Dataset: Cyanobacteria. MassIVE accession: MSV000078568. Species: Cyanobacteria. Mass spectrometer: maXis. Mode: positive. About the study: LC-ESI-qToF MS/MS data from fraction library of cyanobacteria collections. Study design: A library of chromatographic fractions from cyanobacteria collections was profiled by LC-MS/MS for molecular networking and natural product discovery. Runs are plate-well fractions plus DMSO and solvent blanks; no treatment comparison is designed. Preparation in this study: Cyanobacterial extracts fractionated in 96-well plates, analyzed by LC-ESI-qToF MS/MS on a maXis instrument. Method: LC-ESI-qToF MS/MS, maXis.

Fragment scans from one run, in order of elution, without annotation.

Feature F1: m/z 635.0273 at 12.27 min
91.0187 = 204, 159.0400 = 282, 227.0607 = 999, 329.3793 = 177, 363.1007 = 660
364.1001 = 180, 395.3702 = 678, 431.1224 = 579, 464.7269 = 168, 482.7627 = 315
499.1357 = 216, 567.1672 = 195, 632.7328 = 327, 632.9108 = 174

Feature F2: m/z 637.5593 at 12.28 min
159.0391 = 151, 169.0320 = 104, 227.0598 = 415, 295.0701 = 100, 331.3291 = 98
363.1021 = 159, 395.3708 = 999, 395.4156 = 94, 396.4137 = 121, 431.1230 = 190
483.7721 = 106, 574.1280 = 112, 634.7469 = 182, 635.7417 = 125

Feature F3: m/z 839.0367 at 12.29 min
227.0601 = 999, 295.0833 = 133, 363.1016 = 237, 431.1217 = 451, 553.7143 = 129
633.7311 = 122, 637.7188 = 245, 703.2040 = 519, 771.2347 = 191, 775.9091 = 349
776.9137 = 114, 835.9856 = 122, 836.7770 = 129, 837.0546 = 154

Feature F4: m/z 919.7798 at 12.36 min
226.9501 = 507, 362.9254 = 344, 537.2195 = 723, 580.2578 = 487, 591.2580 = 627
592.2665 = 411, 607.2444 = 423, 640.2761 = 723, 645.2602 = 463, 677.2961 = 551
780.4087 = 363, 885.5350 = 607, 916.5937 = 587, 917.5751 = 999

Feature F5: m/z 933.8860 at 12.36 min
158.9620 = 699, 167.1392 = 713, 193.1719 = 684, 324.1939 = 784, 330.2087 = 742
388.8715 = 742, 477.3600 = 827, 503.2466 = 999, 559.4952 = 656, 561.4692 = 713
649.3331 = 656, 692.8253 = 684, 726.5546 = 756, 868.5613 = 684

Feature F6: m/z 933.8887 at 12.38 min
188.0639 = 206, 226.9513 = 999, 274.1136 = 211, 312.2834 = 225, 352.9080 = 225
406.3320 = 206, 458.2709 = 216, 538.2263 = 333, 560.3926 = 211, 634.8790 = 310
802.5424 = 263, 930.9672 = 225, 931.6343 = 267, 931.8464 = 258

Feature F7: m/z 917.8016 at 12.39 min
521.2462 = 192, 547.2283 = 204, 559.2276 = 221, 565.2454 = 217, 579.2501 = 249
591.2590 = 221, 592.2617 = 263, 639.2759 = 344, 644.4241 = 194, 646.4278 = 200
659.3592 = 472, 777.5559 = 249, 914.6332 = 388, 915.5984 = 999

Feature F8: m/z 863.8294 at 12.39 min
133.1032 = 429, 147.1234 = 454, 222.1508 = 396, 226.9462 = 999, 403.2491 = 405
420.9457 = 413, 658.4386 = 388, 660.4526 = 380, 725.5493 = 487, 795.4160 = 438
797.5197 = 396, 860.6852 = 421, 861.5057 = 603, 861.6098 = 776

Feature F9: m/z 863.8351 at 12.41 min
226.9505 = 999, 421.2434 = 215, 430.9092 = 244, 724.8145 = 236, 725.5004 = 276
792.5796 = 284, 794.5881 = 223, 797.4918 = 309, 801.5564 = 236, 820.4833 = 252
859.5315 = 292, 861.6021 = 248, 861.6720 = 264, 861.8905 = 244

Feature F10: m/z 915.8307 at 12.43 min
226.9498 = 919, 521.2627 = 509, 553.2683 = 339, 565.2401 = 702, 579.2623 = 759
580.2637 = 495, 591.2631 = 419, 639.2823 = 999, 644.4340 = 490, 645.4413 = 358
646.4406 = 292, 776.5739 = 302, 782.4153 = 297, 913.6298 = 697

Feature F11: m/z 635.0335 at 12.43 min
158.9644 = 494, 168.9548 = 111, 226.9510 = 999, 294.9377 = 183, 362.9254 = 371
363.9378 = 115, 395.1868 = 486, 396.0294 = 105, 430.9138 = 424, 498.9062 = 119
593.4509 = 103, 632.4296 = 224, 632.5474 = 109, 633.4354 = 352

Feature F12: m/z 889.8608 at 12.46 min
226.9531 = 754, 265.1506 = 571, 362.9217 = 968, 430.9181 = 500, 494.5612 = 866
531.2130 = 581, 621.4164 = 530, 637.3814 = 561, 685.4423 = 744, 688.4727 = 540
689.4844 = 999, 756.5815 = 520, 870.5348 = 510, 886.6727 = 571

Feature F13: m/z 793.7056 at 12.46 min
113.1071 = 85, 270.1151 = 70, 430.9248 = 65, 469.2737 = 104, 494.5523 = 62
497.3069 = 124, 522.5936 = 61, 725.5170 = 999, 726.0900 = 82, 726.5218 = 469
727.5199 = 102, 747.5073 = 89, 757.0226 = 150, 789.5389 = 60

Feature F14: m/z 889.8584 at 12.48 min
192.9687 = 213, 226.9500 = 999, 339.2460 = 256, 362.9315 = 226, 430.9087 = 360
637.3840 = 278, 673.4674 = 221, 725.5061 = 239, 750.5752 = 235, 751.5422 = 373
752.5308 = 278, 753.5319 = 274, 756.5358 = 248, 885.7641 = 230

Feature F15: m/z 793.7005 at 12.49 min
151.1422 = 64, 226.9543 = 71, 299.0796 = 50, 362.9167 = 72, 469.2729 = 115
475.3110 = 53, 497.3053 = 82, 498.3117 = 66, 661.4119 = 82, 725.5162 = 999
726.5204 = 526, 727.5168 = 217, 756.5256 = 111, 789.5457 = 89

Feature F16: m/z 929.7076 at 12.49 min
226.9503 = 620, 300.0681 = 187, 469.2776 = 195, 470.2832 = 191, 497.3073 = 242
498.3249 = 184, 509.2639 = 198, 725.5179 = 999, 726.5197 = 341, 727.5144 = 209
757.8609 = 191, 883.4685 = 261, 884.4827 = 209, 925.5327 = 298

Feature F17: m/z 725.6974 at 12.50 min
158.9692 = 110, 211.2035 = 94, 226.9514 = 113, 447.2939 = 104, 469.2754 = 603
470.2731 = 252, 471.2787 = 105, 497.3054 = 546, 498.3092 = 196, 685.4307 = 999
686.4339 = 324, 711.5942 = 133, 721.5615 = 135, 722.5715 = 100

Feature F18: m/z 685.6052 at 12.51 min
135.1190 = 585, 158.9591 = 585, 228.9546 = 548, 251.1505 = 914, 345.2686 = 512
350.7888 = 609, 362.9417 = 561, 430.0770 = 512, 494.5692 = 853, 566.8862 = 548
619.3951 = 536, 620.4037 = 792, 621.4089 = 902, 647.4694 = 999

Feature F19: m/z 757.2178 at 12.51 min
158.9606 = 188, 226.9487 = 304, 362.9276 = 188, 488.8727 = 280, 607.3931 = 181
620.4341 = 308, 621.4062 = 196, 688.4555 = 365, 689.4508 = 327, 752.5360 = 246
753.5341 = 999, 754.5371 = 488, 755.5333 = 315, 755.6622 = 257

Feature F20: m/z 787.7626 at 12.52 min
193.1179 = 251, 211.2188 = 311, 226.9488 = 392, 464.2307 = 266, 583.4893 = 261
651.4287 = 356, 662.4253 = 251, 725.5067 = 999, 747.3300 = 256, 756.5184 = 382
775.8023 = 296, 785.4937 = 371, 785.5517 = 517, 786.0490 = 321
